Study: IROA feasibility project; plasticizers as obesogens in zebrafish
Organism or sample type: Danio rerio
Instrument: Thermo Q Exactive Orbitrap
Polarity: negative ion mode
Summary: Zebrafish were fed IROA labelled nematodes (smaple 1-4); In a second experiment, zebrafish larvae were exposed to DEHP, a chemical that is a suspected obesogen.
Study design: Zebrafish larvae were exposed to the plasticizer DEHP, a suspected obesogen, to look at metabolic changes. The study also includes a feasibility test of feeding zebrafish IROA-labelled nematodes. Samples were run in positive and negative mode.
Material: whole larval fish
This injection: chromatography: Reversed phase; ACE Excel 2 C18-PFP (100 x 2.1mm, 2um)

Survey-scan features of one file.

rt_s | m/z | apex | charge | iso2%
3 | 135.042 | 2.8e5 | - | -
3 | 82.954 | 4.9e5 | - | -
3 | 163.908 | 2.4e5 | - | -
3 | 93.020 | 2.4e5 | - | -
4 | 134.865 | 4.6e5 | - | -
4 | 132.868 | 4.4e5 | - | -
4 | 830.593 | 2.2e5 | - | -
4 | 112.985 | 5.1e6 | 1 | 1
4 | 258.915 | 6.8e5 | 1 | 5
4 | 126.881 | 5.9e5 | - | -
4 | 102.956 | 3.8e5 | - | -
4 | 326.903 | 2.9e5 | - | -
4 | 248.960 | 2.1e5 | - | -
4 | 190.928 | 9.7e6 | 1 | 2
4 | 146.939 | 8.8e6 | 1 | 1
4 | 336.859 | 1.8e6 | 1 | 10
4 | 180.900 | 1.7e6 | 1 | 30
4 | 308.863 | 1.3e6 | - | -
4 | 102.948 | 1.2e6 | - | -
4 | 136.910 | 9.9e5 | - | -
4 | 170.870 | 9.5e5 | 1 | 64
4 | 187.929 | 7.6e5 | - | -
4 | 326.829 | 7.1e5 | - | -
4 | 188.933 | 5.7e5 | - | -
4 | 320.887 | 5.6e5 | - | -
4 | 143.939 | 5.4e5 | - | -
4 | 144.943 | 5.0e5 | - | -
4 | 180.973 | 4.4e5 | - | -
4 | 240.910 | 4.3e5 | 1 | -
4 | 128.878 | 3.6e5 | - | -
4 | 138.907 | 3.4e5 | - | -
4 | 328.827 | 2.5e5 | - | -
4 | 334.862 | 2.5e5 | - | -
4 | 316.802 | 2.4e5 | - | -
4 | 298.835 | 2.2e5 | - | -
4 | 196.895 | 2.2e5 | - | -
4 | 262.858 | 2.2e5 | - | -
4 | 96.969 | 3.8e5 | - | -
4 | 84.008 | 2.3e5 | - | -
5 | 88.003 | 9.3e5 | - | -
5 | 83.024 | 5.8e5 | - | -
5 | 188.913 | 3.6e5 | - | -
5 | 232.902 | 3.5e5 | 1 | 4
5 | 103.003 | 2.0e5 | - | -
10 | 100.004 | 6.6e5 | - | -
10 | 85.004 | 5.0e5 | - | -
11 | 72.992 | 3.5e5 | - | -
13 | 88.003 | 2.8e5 | - | -
13 | 85.004 | 4.5e5 | - | -
15 | 85.004 | 4.2e5 | - | -
25 | 89.991 | 6.3e5 | - | -
30 | 156.975 | 3.9e5 | - | -
31 | 118.998 | 3.8e5 | - | -
31 | 200.965 | 1.4e6 | - | -
32 | 88.988 | 2.8e7 | - | -
32 | 116.983 | 2.7e6 | - | -
32 | 110.970 | 8.9e5 | - | -
32 | 90.992 | 2.5e5 | 1 | -
33 | 220.939 | 3.6e5 | - | -
33 | 228.959 | 2.2e5 | - | -
34 | 202.941 | 1.4e6 | 1 | 2
34 | 176.961 | 4.6e5 | 1 | -
34 | 150.983 | 3.9e5 | 1 | -
34 | 178.978 | 2.1e6 | 1 | 2
34 | 170.833 | 9.2e5 | 1 | 71
34 | 168.836 | 6.3e5 | - | -
34 | 174.828 | 2.7e5 | - | -
35 | 206.973 | 5.9e5 | 1 | -
35 | 290.947 | 1.2e6 | - | -
35 | 200.953 | 7.8e5 | - | -
35 | 246.958 | 2.4e5 | 1 | 18
35 | 156.963 | 1.8e6 | - | -
35 | 130.984 | 7.1e5 | 1 | 14
35 | 402.917 | 4.9e5 | 1 | 34
35 | 158.979 | 6.3e6 | 1 | 14
35 | 288.936 | 2.2e6 | 1 | 11
35 | 272.959 | 1.7e6 | 1 | 26
35 | 146.961 | 8.4e5 | 1 | -
35 | 418.894 | 4.4e5 | 1 | 18
35 | 270.943 | 3.6e5 | - | -
35 | 157.963 | 2.3e5 | - | -
36 | 174.956 | 5.9e6 | 1 | 1
36 | 304.914 | 8.0e5 | 1 | -
36 | 152.978 | 5.5e5 | - | -
36 | 286.920 | 5.5e5 | 1 | 15
36 | 114.988 | 4.7e5 | 1 | -
36 | 154.933 | 4.3e5 | - | -
36 | 156.929 | 2.5e5 | 1 | 72
36 | 148.950 | 2.3e5 | 1 | 44
36 | 216.930 | 2.3e5 | - | -
36 | 302.899 | 2.2e5 | 1 | -
36 | 218.946 | 8.1e5 | 1 | 2
36 | 196.907 | 3.0e5 | 1 | -
36 | 198.923 | 2.6e5 | - | -
36 | 152.917 | 2.1e5 | - | -
36 | 306.926 | 1.3e6 | 1 | -
36 | 262.935 | 5.9e5 | - | -
36 | 172.940 | 4.9e5 | - | -
36 | 240.896 | 3.8e5 | 1 | 54
36 | 291.950 | 2.4e5 | - | -
37 | 180.862 | 2.5e5 | - | -
37 | 164.927 | 2.2e5 | - | -
37 | 136.872 | 3.2e5 | 1 | 43
37 | 134.875 | 2.7e5 | - | -
37 | 178.864 | 2.0e5 | - | -
37 | 224.950 | 2.4e5 | 1 | 18
37 | 132.868 | 2.1e5 | - | -
37 | 134.865 | 2.0e5 | - | -
37 | 226.966 | 6.7e5 | 1 | 47
37 | 242.943 | 6.4e5 | 1 | -
37 | 240.928 | 2.8e5 | - | -
38 | 310.930 | 3.1e5 | - | -
38 | 220.939 | 2.9e5 | 1 | 37
38 | 294.953 | 2.9e5 | 1 | 13
38 | 362.940 | 2.4e5 | 1 | 15
38 | 200.965 | 4.5e6 | 1 | 2
38 | 110.970 | 2.1e6 | 1 | -
38 | 312.942 | 7.9e5 | 1 | -
38 | 224.963 | 3.1e5 | - | -
38 | 290.935 | 3.0e5 | - | -
38 | 102.956 | 2.6e5 | - | -
38 | 378.916 | 2.3e5 | 1 | -
38 | 446.902 | 2.0e5 | - | -
38 | 156.975 | 2.4e6 | 1 | -
38 | 246.944 | 8.9e5 | 1 | -
38 | 314.933 | 7.7e5 | 1 | -
38 | 424.920 | 4.2e5 | 1 | 3
38 | 84.990 | 4.0e5 | - | -
38 | 213.086 | 3.8e5 | 1 | -
38 | 384.936 | 9.0e5 | 1 | -
38 | 452.921 | 4.9e5 | 1 | 4
38 | 440.892 | 2.7e5 | 1 | 18
38 | 520.909 | 2.4e5 | 1 | -
38 | 316.946 | 2.4e6 | 1 | 3
38 | 604.873 | 3.0e5 | 1 | 11
39 | 248.960 | 5.5e6 | 1 | 2
39 | 468.896 | 9.8e5 | 1 | 9
39 | 536.883 | 5.4e5 | 1 | 12
39 | 688.833 | 2.3e5 | - | -
39 | 664.850 | 2.2e5 | - | -
39 | 112.985 | 2.4e7 | 1 | -
39 | 180.972 | 3.7e6 | 1 | 1
39 | 332.921 | 2.1e6 | 1 | 13
39 | 400.910 | 1.2e6 | 1 | 12
39 | 484.870 | 9.1e5 | 1 | 18
39 | 262.919 | 6.8e5 | 1 | -
39 | 552.860 | 6.3e5 | 1 | 16
39 | 330.905 | 5.4e5 | - | -
39 | 620.846 | 4.1e5 | 1 | 22
39 | 636.818 | 3.4e5 | 1 | 28
39 | 704.808 | 2.8e5 | 1 | 24
39 | 772.790 | 2.2e5 | 1 | 21
39 | 264.934 | 2.7e6 | 1 | 7
39 | 348.897 | 1.0e6 | 1 | 27
39 | 196.947 | 8.8e5 | 1 | 7
39 | 416.882 | 8.1e5 | 1 | 22
39 | 500.845 | 4.7e5 | 1 | 26
39 | 568.832 | 4.4e5 | 1 | 25
39 | 278.892 | 2.2e5 | 1 | 18
39 | 128.959 | 3.3e6 | 1 | 7
39 | 280.908 | 8.0e5 | 1 | 15
39 | 432.856 | 3.0e5 | 1 | 35
39 | 364.869 | 3.0e5 | - | -
39 | 652.796 | 2.1e5 | 1 | 35
40 | 346.880 | 2.8e5 | - | -
40 | 172.949 | 2.8e5 | - | -
40 | 238.023 | 2.5e5 | - | -
40 | 328.916 | 2.2e5 | 1 | -
40 | 222.050 | 2.1e6 | 1 | -
40 | 270.901 | 3.6e5 | - | -
40 | 254.927 | 3.2e5 | - | -
40 | 338.889 | 2.5e5 | - | -
40 | 164.957 | 3.2e6 | 1 | 1
40 | 231.099 | 1.8e6 | 1 | 1
40 | 172.022 | 1.4e6 | 1 | -
40 | 216.938 | 9.5e5 | 1 | 7
40 | 180.931 | 6.6e5 | - | -
40 | 126.944 | 5.0e5 | - | -
40 | 232.944 | 4.8e5 | - | -
40 | 281.087 | 3.6e5 | - | -
40 | 248.918 | 2.0e5 | - | -
40 | 266.040 | 2.0e5 | - | -
40 | 185.094 | 2.0e5 | - | -
41 | 154.062 | 1.0e7 | 1 | -
41 | 104.035 | 2.2e6 | 1 | -
41 | 223.994 | 3.4e5 | - | -
41 | 284.916 | 2.4e5 | - | -
41 | 320.924 | 2.4e5 | - | -
41 | 231.061 | 2.4e5 | - | -
41 | 274.021 | 2.3e5 | - | -
41 | 290.137 | 2.2e5 | - | -
41 | 208.947 | 1.5e6 | 1 | 2
41 | 140.012 | 9.4e5 | - | -
41 | 224.921 | 4.6e5 | - | -
41 | 72.992 | 3.1e5 | - | -
41 | 202.012 | 3.0e5 | - | -
41 | 118.951 | 2.9e5 | - | -
41 | 146.946 | 2.5e5 | - | -
41 | 216.928 | 2.3e6 | - | -
41 | 221.070 | 1.7e6 | 1 | 35
41 | 131.046 | 9.3e5 | 1 | -
41 | 232.902 | 8.3e5 | - | -
41 | 336.888 | 4.6e5 | - | -
41 | 198.917 | 3.9e5 | - | -
41 | 216.919 | 3.9e5 | - | -
41 | 252.038 | 3.5e5 | - | -
41 | 352.863 | 3.3e5 | - | -
41 | 283.071 | 2.6e5 | - | -
41 | 274.887 | 2.2e5 | - | -
41 | 154.928 | 1.6e6 | - | -
41 | 330.880 | 5.6e5 | - | -
41 | 156.925 | 5.1e5 | - | -
41 | 237.988 | 4.8e5 | 1 | -
41 | 170.902 | 3.4e5 | - | -
41 | 142.975 | 3.4e5 | - | -
41 | 450.838 | 3.1e5 | - | -
41 | 434.865 | 2.9e5 | - | -
41 | 208.936 | 2.5e5 | - | -
41 | 96.969 | 2.5e7 | - | -
41 | 259.022 | 2.3e6 | 1 | 2
41 | 314.905 | 1.9e6 | - | -
41 | 78.958 | 1.4e6 | - | -
41 | 412.883 | 7.3e5 | - | -
41 | 243.966 | 6.2e5 | - | -
41 | 428.856 | 2.7e5 | - | -
41 | 98.973 | 2.2e5 | - | -
41 | 271.082 | 2.1e5 | - | -
42 | 194.946 | 1.8e7 | 1 | 2
42 | 176.936 | 5.9e6 | - | -
42 | 167.997 | 9.5e5 | - | -
42 | 357.000 | 7.0e5 | 1 | 3
42 | 173.104 | 4.8e5 | - | -
42 | 341.944 | 3.9e5 | - | -
42 | 467.033 | 3.3e5 | - | -
42 | 390.867 | 2.9e5 | 1 | 17
42 | 369.058 | 2.0e5 | - | -
42 | 134.943 | 1.7e6 | - | -
42 | 292.922 | 1.4e6 | - | -
42 | 266.969 | 3.6e5 | - | -
42 | 346.878 | 2.8e5 | 1 | 51
42 | 209.080 | 2.8e5 | - | -
42 | 124.008 | 1.0e7 | 1 | 5
42 | 132.946 | 5.3e6 | - | -
42 | 186.965 | 4.8e6 | 1 | 2
42 | 221.984 | 2.3e6 | 1 | 5
42 | 82.971 | 5.7e5 | - | -
42 | 268.984 | 5.1e5 | - | -
42 | 132.030 | 5.0e6 | 1 | 1
42 | 171.006 | 1.7e6 | 1 | -
42 | 80.974 | 1.3e6 | - | -
42 | 168.990 | 1.1e6 | - | -
42 | 118.998 | 6.2e5 | 1 | -
42 | 209.030 | 4.7e5 | 1 | -
42 | 230.006 | 3.1e5 | - | -
42 | 249.022 | 2.4e5 | - | -
42 | 116.983 | 4.2e6 | - | -
42 | 147.030 | 7.3e5 | 1 | -
42 | 229.012 | 5.5e5 | - | -
42 | 100.988 | 2.4e5 | - | -
42 | 154.975 | 2.2e5 | - | -
43 | 197.039 | 4.7e6 | - | -
43 | 191.020 | 1.0e6 | 1 | -
43 | 78.958 | 9.5e5 | - | -
43 | 116.025 | 2.2e5 | - | -
43 | 184.985 | 3.4e6 | 1 | -
43 | 243.038 | 7.3e5 | 1 | -
43 | 181.038 | 3.0e5 | - | -
43 | 72.992 | 2.7e5 | - | -
43 | 90.992 | 2.4e5 | - | -
43 | 129.019 | 4.8e5 | 1 | -
43 | 385.090 | 3.1e5 | - | -
43 | 280.035 | 2.4e5 | - | -
43 | 276.040 | 2.1e5 | - | -
43 | 145.061 | 8.3e6 | 1 | 1
43 | 197.807 | 1.0e6 | - | -
43 | 277.034 | 9.6e5 | 1 | -
43 | 195.810 | 9.0e5 | - | -
43 | 204.980 | 7.1e5 | - | -
43 | 199.805 | 5.3e5 | - | -
43 | 218.035 | 4.3e5 | - | -
43 | 295.047 | 2.7e5 | - | -
43 | 212.962 | 2.3e5 | - | -
43 | 272.054 | 2.3e5 | - | -
43 | 215.033 | 4.0e6 | 1 | 32
43 | 168.043 | 3.5e5 | 1 | -
43 | 127.051 | 2.2e5 | - | -
44 | 174.986 | 2.0e5 | - | -
44 | 228.063 | 2.5e5 | 1 | -
44 | 140.994 | 2.0e5 | 1 | 46
44 | 118.051 | 1.2e6 | 1 | -
44 | 201.005 | 7.5e5 | - | -
44 | 241.011 | 3.9e5 | - | -
44 | 140.976 | 3.6e5 | - | -
44 | 190.998 | 2.1e5 | - | -
44 | 202.999 | 3.9e6 | 1 | 2
44 | 202.002 | 2.9e6 | - | -
44 | 132.995 | 1.3e6 | 1 | 1
44 | 177.002 | 1.2e6 | 1 | 2
44 | 179.056 | 1.1e6 | 1 | -
44 | 246.008 | 1.0e6 | - | -
44 | 176.005 | 6.0e5 | - | -
44 | 114.984 | 4.8e5 | - | -
44 | 225.062 | 4.4e5 | 1 | -
44 | 244.022 | 4.3e5 | 1 | -
44 | 89.024 | 3.1e5 | - | -
44 | 266.005 | 2.5e5 | - | -
44 | 247.005 | 9.7e5 | - | -
44 | 205.013 | 5.6e5 | - | -
45 | 204.017 | 4.9e5 | - | -
45 | 245.012 | 3.9e5 | - | -
45 | 195.051 | 3.2e5 | 1 | -
45 | 131.998 | 3.1e5 | - | -
45 | 290.015 | 2.5e5 | - | -
45 | 205.035 | 2.2e5 | - | -
45 | 146.046 | 2.3e7 | 1 | 1
45 | 128.035 | 7.5e5 | 1 | -
45 | 143.035 | 4.6e5 | 1 | -
45 | 105.017 | 3.4e5 | - | -
45 | 187.025 | 3.1e5 | - | -
45 | 152.996 | 2.1e5 | - | -
45 | 324.092 | 4.8e5 | 1 | -
45 | 258.023 | 4.5e5 | - | -
45 | 315.082 | 3.0e5 | 1 | -
45 | 102.056 | 2.7e5 | - | -
45 | 168.027 | 2.4e5 | - | -
45 | 302.100 | 2.3e5 | 1 | -
45 | 231.024 | 2.2e5 | - | -
45 | 163.025 | 7.1e5 | 1 | 5
45 | 214.033 | 3.8e5 | - | -
45 | 175.047 | 2.0e5 | - | -
46 | 189.001 | 3.4e5 | - | -
46 | 204.994 | 2.9e5 | - | -
46 | 164.039 | 3.5e6 | 1 | 5
46 | 174.088 | 5.8e5 | 1 | -
47 | 161.045 | 3.2e5 | 1 | -
47 | 232.026 | 2.4e5 | 1 | -
47 | 431.105 | 9.4e5 | 1 | 4
47 | 387.113 | 7.1e5 | 1 | 4
47 | 341.109 | 4.7e5 | 1 | 2
47 | 232.974 | 4.5e5 | 1 | -
47 | 189.021 | 3.1e5 | 1 | -
47 | 135.030 | 1.5e6 | 1 | 1
47 | 166.975 | 2.5e5 | - | -
47 | 89.991 | 6.5e5 | - | -
47 | 233.010 | 2.5e5 | - | -
48 | 308.098 | 8.5e5 | 1 | 3
48 | 354.062 | 3.7e5 | 1 | 6
48 | 157.037 | 1.5e6 | 1 | -
48 | 162.077 | 9.9e5 | 1 | -
49 | 152.002 | 4.1e5 | - | -
49 | 179.056 | 3.3e6 | 1 | 1
49 | 221.031 | 2.7e6 | 1 | 2
49 | 282.082 | 6.6e5 | 1 | 3
49 | 207.014 | 3.4e5 | 1 | -
50 | 194.103 | 7.1e5 | 1 | -
50 | 105.019 | 3.1e5 | - | -
50 | 152.986 | 2.0e5 | - | -
50 | 110.975 | 4.6e5 | - | -
51 | 193.035 | 1.5e6 | 1 | 2
51 | 503.159 | 6.0e5 | 1 | 5
51 | 296.098 | 2.5e5 | 1 | -
51 | 617.153 | 2.6e5 | 1 | 7
51 | 549.168 | 2.9e6 | 1 | 6
51 | 539.140 | 2.5e5 | 1 | 33
51 | 593.156 | 2.4e6 | 1 | 7
52 | 182.013 | 7.7e5 | 1 | 4
52 | 387.113 | 3.4e5 | - | -
52 | 431.105 | 2.1e5 | 1 | 7
53 | 75.008 | 2.8e5 | 1 | -
53 | 606.076 | 3.2e5 | 1 | 6
53 | 634.229 | 5.2e5 | 1 | 7
53 | 133.081 | 4.7e5 | 1 | -
53 | 160.061 | 4.1e5 | 1 | -
53 | 91.059 | 2.0e5 | - | -
54 | 130.062 | 5.9e6 | 1 | -
54 | 88.040 | 2.5e6 | 1 | -
54 | 198.049 | 8.1e5 | 1 | -
54 | 178.984 | 4.5e5 | 1 | -
54 | 283.114 | 4.1e5 | 1 | -
54 | 242.039 | 3.8e5 | 1 | -
54 | 261.131 | 2.4e5 | 1 | -
54 | 103.003 | 3.2e5 | 1 | -
54 | 181.018 | 3.0e5 | 1 | -
54 | 221.031 | 2.1e6 | 1 | 2
54 | 203.019 | 3.4e5 | - | -
54 | 260.020 | 2.5e5 | 1 | -
55 | 157.037 | 2.2e5 | 1 | -
55 | 132.030 | 2.6e5 | 1 | -
56 | 89.991 | 6.7e5 | - | -
57 | 281.016 | 3.4e5 | 1 | 4
57 | 226.996 | 2.6e5 | 1 | 31
58 | 315.066 | 2.1e5 | 1 | -
59 | 280.104 | 3.7e5 | 1 | 3
61 | 175.025 | 3.5e5 | 1 | -
62 | 89.991 | 6.7e5 | - | -
63 | 216.966 | 2.4e5 | - | -
63 | 133.014 | 2.4e7 | 1 | 1
63 | 115.004 | 1.5e6 | 1 | -
63 | 244.992 | 6.4e5 | 1 | 3
63 | 289.017 | 2.8e5 | 1 | -
